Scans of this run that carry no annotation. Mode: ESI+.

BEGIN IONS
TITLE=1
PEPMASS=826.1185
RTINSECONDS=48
623.032 15
622.029 100
205.097 7
189.073 3
188.070 28
146.059 3
END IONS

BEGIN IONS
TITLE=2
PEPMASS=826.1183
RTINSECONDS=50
623.032 15
622.029 100
205.097 8
189.073 4
188.070 31
146.059 2
END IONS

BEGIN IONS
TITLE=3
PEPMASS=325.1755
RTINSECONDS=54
219.074 7
213.116 6
209.171 6
179.074 6
170.936 6
166.061 13
159.080 6
147.088 7
147.056 6
138.060 11
137.059 100
132.076 7
130.063 14
120.082 34
112.086 9
110.070 12
103.055 9
81.044 6
END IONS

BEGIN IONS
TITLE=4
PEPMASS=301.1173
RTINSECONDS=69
301.120 100
285.102 6
282.059 7
255.113 14
254.087 6
251.139 6
236.014 6
215.082 10
213.979 6
209.102 6
200.124 6
197.994 7
181.019 5
174.049 6
147.027 6
138.056 6
124.063 9
97.029 6
END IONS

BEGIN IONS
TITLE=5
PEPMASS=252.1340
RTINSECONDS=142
236.003 6
216.082 5
208.009 7
186.127 6
180.009 23
176.104 4
168.011 4
162.058 9
161.997 6
152.013 8
136.018 4
134.003 5
122.044 6
121.038 100
110.012 5
105.037 6
103.056 5
93.044 41
END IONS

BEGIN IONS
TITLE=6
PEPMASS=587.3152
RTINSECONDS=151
584.127 6
558.020 22
373.967 8
342.104 6
311.145 8
309.131 8
303.062 11
302.072 18
301.072 100
280.141 7
243.133 6
226.076 8
216.097 24
189.124 7
187.096 6
181.059 9
172.068 7
105.063 8
END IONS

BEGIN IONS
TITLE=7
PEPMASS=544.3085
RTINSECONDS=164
535.302 24
474.269 22
367.241 19
329.185 32
225.141 22
225.123 22
218.151 49
214.155 56
197.127 100
196.145 38
169.133 33
152.107 19
147.113 24
143.116 18
130.084 17
129.101 16
129.063 20
84.046 21
END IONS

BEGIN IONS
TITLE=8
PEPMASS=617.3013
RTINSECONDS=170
564.307 21
563.300 32
385.139 30
363.187 100
359.118 54
341.110 21
302.097 31
288.082 54
276.157 21
258.144 28
244.093 55
231.060 41
201.119 19
199.072 19
173.053 26
147.114 33
129.103 19
129.065 41
END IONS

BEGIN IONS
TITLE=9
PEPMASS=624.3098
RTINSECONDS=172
622.029 100
558.018 4
541.011 2
540.006 15
477.991 5
475.993 4
455.988 2
415.973 2
413.976 2
393.970 4
331.954 2
END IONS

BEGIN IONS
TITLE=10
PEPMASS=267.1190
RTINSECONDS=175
267.116 14
260.105 10
234.123 9
221.087 8
219.062 11
205.098 7
202.085 8
187.023 7
177.047 7
174.090 11
156.081 10
147.106 7
135.090 8
133.001 8
120.079 100
103.051 14
93.067 7
91.063 7
END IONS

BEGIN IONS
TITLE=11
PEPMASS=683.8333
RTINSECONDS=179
624.038 9
623.047 11
622.028 100
615.371 6
614.360 11
613.363 12
498.173 6
481.185 6
403.228 6
368.160 11
274.192 9
258.102 7
241.079 9
240.098 12
212.100 6
211.144 5
208.041 5
136.075 9
END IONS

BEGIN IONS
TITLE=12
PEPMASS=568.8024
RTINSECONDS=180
525.193 12
512.030 12
433.236 18
377.148 11
302.151 19
252.094 13
245.135 24
218.143 21
217.137 100
213.126 11
201.122 13
187.142 12
173.113 20
172.120 16
157.064 13
130.084 11
104.052 18
101.072 11
END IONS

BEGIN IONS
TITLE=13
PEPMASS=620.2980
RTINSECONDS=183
559.021 4
558.017 34
541.010 12
540.005 100
477.990 35
475.994 22
457.982 7
455.989 18
415.973 15
413.976 14
395.967 4
393.969 26
353.955 4
351.958 7
331.954 13
291.940 4
289.943 6
269.939 5
END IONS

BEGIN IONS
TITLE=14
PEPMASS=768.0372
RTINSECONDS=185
721.342 37
626.321 33
625.822 39
621.304 31
620.297 100
576.314 49
569.274 49
534.270 35
533.266 49
481.241 47
463.227 42
462.236 53
380.191 74
262.150 59
239.113 38
230.078 35
216.101 31
175.119 41
END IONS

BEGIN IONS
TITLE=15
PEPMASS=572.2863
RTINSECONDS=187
567.305 11
479.241 13
451.241 12
365.192 22
252.108 28
249.098 11
248.114 12
231.114 18
221.095 21
204.124 10
203.120 100
173.091 11
158.100 49
150.058 22
145.097 10
129.102 12
110.071 27
104.052 31
END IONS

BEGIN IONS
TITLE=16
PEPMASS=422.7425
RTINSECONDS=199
376.133 6
357.172 7
339.160 8
311.173 8
260.197 7
244.092 47
226.081 25
216.097 16
201.123 100
199.069 15
183.112 11
181.061 13
166.084 11
156.100 28
147.112 11
141.101 10
129.102 16
86.098 7
END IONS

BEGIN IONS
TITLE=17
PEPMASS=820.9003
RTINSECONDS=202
820.900 100
813.912 9
812.387 9
684.846 15
676.321 12
586.274 9
571.792 10
571.281 21
391.157 8
389.219 11
372.187 12
365.188 13
344.202 15
273.127 69
249.101 11
175.120 13
171.146 10
158.095 9
END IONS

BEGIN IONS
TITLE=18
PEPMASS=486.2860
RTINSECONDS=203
484.299 14
417.224 10
383.171 8
366.138 8
272.139 18
244.094 8
242.146 23
227.067 8
201.123 18
175.117 20
174.131 9
173.128 100
171.108 8
157.138 11
130.095 8
120.077 10
112.085 13
86.095 14
END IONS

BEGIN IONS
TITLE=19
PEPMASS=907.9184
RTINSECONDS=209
907.907 100
874.490 12
824.259 10
679.271 10
638.150 11
527.255 10
397.216 15
344.154 11
325.233 9
288.135 10
258.099 13
253.170 10
234.146 41
231.103 10
216.132 11
161.096 10
147.111 11
129.101 11
END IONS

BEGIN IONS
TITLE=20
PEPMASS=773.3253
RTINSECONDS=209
532.209 8
526.248 24
461.169 11
398.215 8
397.207 21
331.130 12
330.129 94
318.112 7
259.089 9
247.072 17
234.145 17
219.079 16
215.102 46
201.085 13
188.110 11
187.107 100
171.074 10
136.074 9
END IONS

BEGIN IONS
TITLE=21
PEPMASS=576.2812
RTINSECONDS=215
568.318 78
567.317 100
466.260 55
399.192 46
395.229 82
356.152 47
313.192 50
308.163 64
248.162 53
245.074 89
232.093 47
231.118 63
214.170 55
197.126 71
185.099 54
136.078 54
129.102 77
120.082 80
END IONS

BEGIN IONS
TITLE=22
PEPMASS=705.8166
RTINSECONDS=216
703.278 30
677.279 21
579.217 19
578.211 53
561.192 25
560.201 27
462.176 39
461.167 100
444.162 19
443.163 89
423.190 18
252.119 18
217.080 17
215.138 42
197.131 22
189.123 52
143.116 23
136.074 78
END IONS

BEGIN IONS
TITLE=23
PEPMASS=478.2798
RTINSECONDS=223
478.279 70
367.041 6
343.221 15
311.989 6
311.222 8
293.214 6
272.205 6
271.203 13
209.086 6
189.121 12
184.071 8
161.104 7
147.115 7
131.089 7
130.084 11
116.067 9
115.057 13
114.054 100
END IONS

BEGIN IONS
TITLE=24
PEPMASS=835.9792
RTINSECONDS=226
835.978 10
816.498 8
815.498 19
568.344 18
551.317 9
455.261 30
438.237 10
416.287 13
410.236 10
341.219 21
303.197 11
296.198 9
229.137 20
228.134 100
211.107 11
200.141 19
183.113 14
86.096 13
END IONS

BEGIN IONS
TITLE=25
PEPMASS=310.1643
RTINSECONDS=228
245.102 10
230.078 4
218.871 3
218.020 4
179.069 10
173.058 11
157.072 3
156.075 50
156.011 8
155.070 4
154.061 5
141.052 4
138.062 6
137.059 100
122.038 5
108.044 14
94.043 4
92.054 4
END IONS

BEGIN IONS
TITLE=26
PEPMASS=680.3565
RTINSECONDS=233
646.378 12
623.029 19
622.030 100
583.236 10
571.525 8
533.293 13
530.205 10
432.255 14
316.113 8
298.102 11
289.123 8
284.155 12
215.105 10
201.084 8
187.109 9
183.078 12
173.093 23
129.100 10
END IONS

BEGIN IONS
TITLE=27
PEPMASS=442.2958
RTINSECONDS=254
442.295 100
440.274 5
424.288 9
371.257 12
353.244 8
327.209 8
252.108 5
245.096 5
231.069 5
216.099 5
213.103 5
207.121 6
159.116 5
158.099 8
157.075 5
137.060 8
130.086 6
95.086 10
END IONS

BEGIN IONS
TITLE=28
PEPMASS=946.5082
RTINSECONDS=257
597.373 10
457.368 23
440.357 33
439.358 96
423.362 9
422.349 37
421.345 100
403.339 12
381.316 14
245.188 10
219.176 9
203.177 11
177.164 11
163.057 13
159.029 18
149.131 10
145.050 8
141.019 31
END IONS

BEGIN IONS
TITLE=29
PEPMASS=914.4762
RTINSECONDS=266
910.469 21
726.395 25
725.396 34
716.338 22
656.839 20
654.354 33
621.319 21
526.296 39
509.271 20
455.264 56
413.217 22
342.175 100
296.194 39
229.094 81
189.124 33
173.129 22
159.091 20
136.075 28
END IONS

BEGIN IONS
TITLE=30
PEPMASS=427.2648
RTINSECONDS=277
427.264 100
410.279 5
374.281 6
355.262 24
338.257 6
305.062 6
229.166 7
209.135 6
207.135 5
203.143 6
191.038 5
174.064 6
161.128 7
158.107 6
147.113 6
133.098 5
123.046 5
120.083 7
END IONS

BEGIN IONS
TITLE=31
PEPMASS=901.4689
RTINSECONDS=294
730.367 39
729.369 52
604.295 37
457.229 36
374.206 19
344.143 100
330.176 30
329.151 21
328.151 28
235.110 20
229.118 55
221.095 24
217.114 22
203.082 22
201.121 77
173.129 34
136.073 30
129.102 22
END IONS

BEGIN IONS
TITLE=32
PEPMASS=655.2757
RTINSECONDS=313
655.279 100
619.299 7
617.330 11
597.253 8
560.337 9
545.263 10
544.149 8
504.253 7
427.210 7
425.191 7
321.163 8
309.238 8
257.147 8
170.067 7
165.099 12
149.109 7
145.029 8
109.101 13
END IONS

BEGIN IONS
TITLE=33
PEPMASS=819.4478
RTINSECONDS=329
819.452 100
759.404 8
623.804 7
429.362 7
409.161 15
374.193 7
361.075 13
350.142 8
289.139 8
215.139 9
207.111 10
159.093 10
159.077 9
137.075 7
129.102 16
120.078 14
110.070 9
86.100 9
END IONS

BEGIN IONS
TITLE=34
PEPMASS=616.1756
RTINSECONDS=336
616.176 100
614.185 7
601.166 1
559.173 2
558.163 17
557.163 42
556.175 1
555.176 3
544.151 1
543.155 1
499.156 1
498.147 3
340.215 1
123.126 1
END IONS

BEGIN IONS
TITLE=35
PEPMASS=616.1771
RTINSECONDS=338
616.175 100
614.427 3
614.279 2
614.178 7
559.169 4
558.167 15
557.164 40
556.178 2
555.170 3
523.297 3
498.155 3
490.217 2
482.118 2
468.207 2
405.201 2
335.169 2
243.212 2
118.086 3
END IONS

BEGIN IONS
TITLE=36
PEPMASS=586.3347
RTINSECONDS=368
558.013 7
495.284 18
495.184 6
494.290 27
351.248 9
350.243 18
286.067 29
270.279 26
267.041 8
253.271 16
252.269 100
250.042 11
237.019 7
212.127 8
207.005 9
152.067 6
99.064 7
98.986 11
END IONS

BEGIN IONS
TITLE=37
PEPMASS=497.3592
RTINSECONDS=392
497.356 14
478.328 3
313.275 3
258.106 3
185.076 7
184.073 100
124.998 4
104.108 9
86.097 2
END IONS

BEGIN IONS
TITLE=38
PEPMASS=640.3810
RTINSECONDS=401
640.376 29
582.201 8
543.422 7
465.273 7
346.140 8
324.326 18
306.315 35
303.996 7
301.084 18
300.083 100
288.994 7
279.106 8
207.005 10
175.147 8
159.117 8
132.986 8
120.082 7
106.065 7
END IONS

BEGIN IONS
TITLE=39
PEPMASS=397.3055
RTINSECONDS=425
357.230 20
356.195 34
355.189 100
354.190 19
353.176 44
351.342 31
350.342 81
337.184 30
335.168 32
215.062 21
203.020 34
199.027 24
190.997 18
189.005 25
185.011 40
181.051 19
174.992 29
157.016 20
END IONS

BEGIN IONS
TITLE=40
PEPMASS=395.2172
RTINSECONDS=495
203.019 26
199.024 17
191.016 32
191.000 24
189.004 78
185.009 33
177.001 25
176.983 39
174.988 100
173.010 29
170.993 29
158.993 15
157.015 25
149.009 16
148.961 32
142.997 15
130.998 18
116.984 32
END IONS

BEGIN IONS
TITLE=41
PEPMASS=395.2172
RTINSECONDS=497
347.184 13
199.021 12
191.016 13
190.999 14
189.003 21
187.027 12
174.989 45
173.007 29
170.993 17
159.003 12
156.980 13
151.144 15
148.963 18
142.998 17
132.100 100
121.099 16
107.084 12
86.095 67
END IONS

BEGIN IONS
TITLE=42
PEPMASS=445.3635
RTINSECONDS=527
428.364 18
220.138 9
215.016 10
205.120 34
203.108 17
201.128 7
201.003 9
191.107 7
187.113 7
180.100 10
177.085 13
166.093 14
165.089 100
164.078 18
163.110 15
149.097 11
137.093 10
120.081 23
END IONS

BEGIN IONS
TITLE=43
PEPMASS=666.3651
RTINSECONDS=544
623.316 9
622.312 33
622.031 10
621.307 100
566.249 6
565.249 20
510.191 15
509.183 36
454.116 5
453.117 10
433.147 12
335.175 16
279.112 14
271.205 10
241.061 4
224.049 6
223.052 12
215.142 11
END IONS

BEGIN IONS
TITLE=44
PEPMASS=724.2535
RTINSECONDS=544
686.227 11
685.227 47
684.231 37
683.229 100
667.200 7
627.165 4
101.070 6
END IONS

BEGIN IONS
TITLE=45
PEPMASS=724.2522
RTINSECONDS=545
686.231 16
685.301 4
685.231 54
684.230 46
683.230 100
675.798 4
669.195 5
668.199 5
667.200 8
629.173 7
571.106 4
552.862 4
415.103 4
359.049 4
353.213 4
243.861 4
241.202 5
150.052 3
END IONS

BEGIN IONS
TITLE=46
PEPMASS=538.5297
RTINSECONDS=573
538.529 100
367.224 5
365.155 4
329.065 6
299.308 5
284.293 6
282.279 10
277.262 4
276.267 14
259.904 5
255.982 5
223.066 5
221.228 4
194.000 4
189.047 4
140.074 4
125.098 5
108.080 5
END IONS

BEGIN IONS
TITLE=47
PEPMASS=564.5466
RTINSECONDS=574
564.544 100
562.367 3
485.211 3
453.350 3
368.400 3
310.308 9
300.293 3
283.285 4
282.277 13
281.304 4
271.104 3
226.130 3
224.056 4
210.051 3
176.112 3
156.084 5
132.101 4
124.107 3
END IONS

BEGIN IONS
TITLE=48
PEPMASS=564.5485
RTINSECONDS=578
564.547 100
562.456 3
420.379 3
395.242 3
324.107 3
312.321 4
310.312 4
301.062 3
300.283 5
299.310 4
293.133 3
291.192 3
282.276 4
275.122 4
269.301 3
268.815 6
210.990 4
END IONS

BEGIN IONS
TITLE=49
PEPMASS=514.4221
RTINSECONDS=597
514.423 100
497.411 2
496.411 5
450.174 2
369.352 2
237.246 2
229.189 2
227.981 2
209.085 3
190.908 2
187.149 2
184.893 2
184.096 5
178.052 2
176.061 2
147.114 2
100.107 2
93.092 3
END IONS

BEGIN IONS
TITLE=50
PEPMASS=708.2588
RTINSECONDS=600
708.252 3
687.237 4
686.248 3
685.241 10
671.219 6
670.230 13
669.741 4
669.229 63
668.236 32
667.726 4
667.233 100
653.204 4
651.202 7
611.178 3
471.332 3
435.119 3
433.113 6
333.061 3
END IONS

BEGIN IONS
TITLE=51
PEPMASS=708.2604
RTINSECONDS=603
708.256 5
688.252 3
687.240 4
686.241 4
685.242 18
671.213 4
670.228 12
669.227 59
668.240 46
667.732 6
667.232 100
654.227 4
653.202 8
652.208 6
651.203 18
471.343 5
435.110 4
333.066 5
END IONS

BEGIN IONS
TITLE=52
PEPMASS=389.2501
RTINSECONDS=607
389.247 100
387.232 24
387.196 11
358.266 4
348.151 4
336.959 5
332.206 4
284.806 6
273.171 4
220.861 4
216.130 6
187.139 6
140.063 5
117.955 4
106.062 6
END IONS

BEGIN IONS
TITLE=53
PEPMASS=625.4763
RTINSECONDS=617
625.473 16
623.028 44
622.026 100
558.013 6
541.004 9
540.004 14
478.989 2
477.983 6
475.992 4
455.983 4
416.970 2
413.970 2
394.966 3
393.975 4
END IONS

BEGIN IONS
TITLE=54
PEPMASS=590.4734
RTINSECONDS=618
590.470 100
587.553 6
564.174 6
438.260 7
380.815 8
351.917 6
349.250 6
348.261 6
335.238 7
284.814 8
210.982 6
190.899 6
184.130 6
176.065 6
170.030 7
163.111 7
97.061 6
95.060 9
END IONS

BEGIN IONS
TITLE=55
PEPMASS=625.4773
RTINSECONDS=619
623.031 44
622.026 100
559.016 2
558.008 7
541.010 5
540.004 16
477.984 5
476.997 2
475.987 5
415.974 3
393.969 4
309.951 3
END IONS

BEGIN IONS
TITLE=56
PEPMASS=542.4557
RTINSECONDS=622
542.457 100
539.542 14
397.385 6
375.014 5
372.842 5
328.786 6
315.989 5
313.910 5
273.016 6
234.997 5
230.045 5
202.009 5
190.903 6
185.919 6
156.002 7
140.067 5
134.067 6
134.018 7
END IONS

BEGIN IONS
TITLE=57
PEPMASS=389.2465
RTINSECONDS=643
389.249 100
387.230 20
331.204 7
323.137 6
254.821 5
234.972 5
220.114 5
220.070 6
210.003 5
207.953 5
145.088 5
END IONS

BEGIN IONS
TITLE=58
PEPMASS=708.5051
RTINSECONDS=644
706.810 7
706.471 9
706.139 5
665.453 5
664.454 28
663.450 61
609.392 9
608.389 29
607.388 93
553.332 7
552.330 37
551.326 100
497.267 8
496.266 26
495.263 85
440.200 4
439.201 17
233.173 2
END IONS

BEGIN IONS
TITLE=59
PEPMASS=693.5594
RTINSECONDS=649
693.562 100
635.545 3
422.985 2
363.284 4
353.264 9
339.161 2
268.824 4
268.168 3
221.158 3
200.857 4
190.900 3
175.052 3
135.000 3
117.089 2
82.943 4
END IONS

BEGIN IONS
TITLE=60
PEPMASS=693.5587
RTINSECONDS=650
693.557 100
613.486 4
460.778 3
425.250 4
353.260 11
345.970 4
301.205 4
298.988 4
265.018 4
255.964 4
249.011 4
208.910 4
200.858 4
173.072 4
163.970 4
132.988 4
END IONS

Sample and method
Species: Mus musculus
Instrument: impact
This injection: method: C18 RP-UHPLC, Bruker Maxis Impact, positive ESI; health: healthy; material: caecum tissue; extract: methanol-water (1:1)
Project: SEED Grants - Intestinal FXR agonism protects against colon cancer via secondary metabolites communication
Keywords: SEED Grants, Mouse, GNPS, Metabolomics
Repository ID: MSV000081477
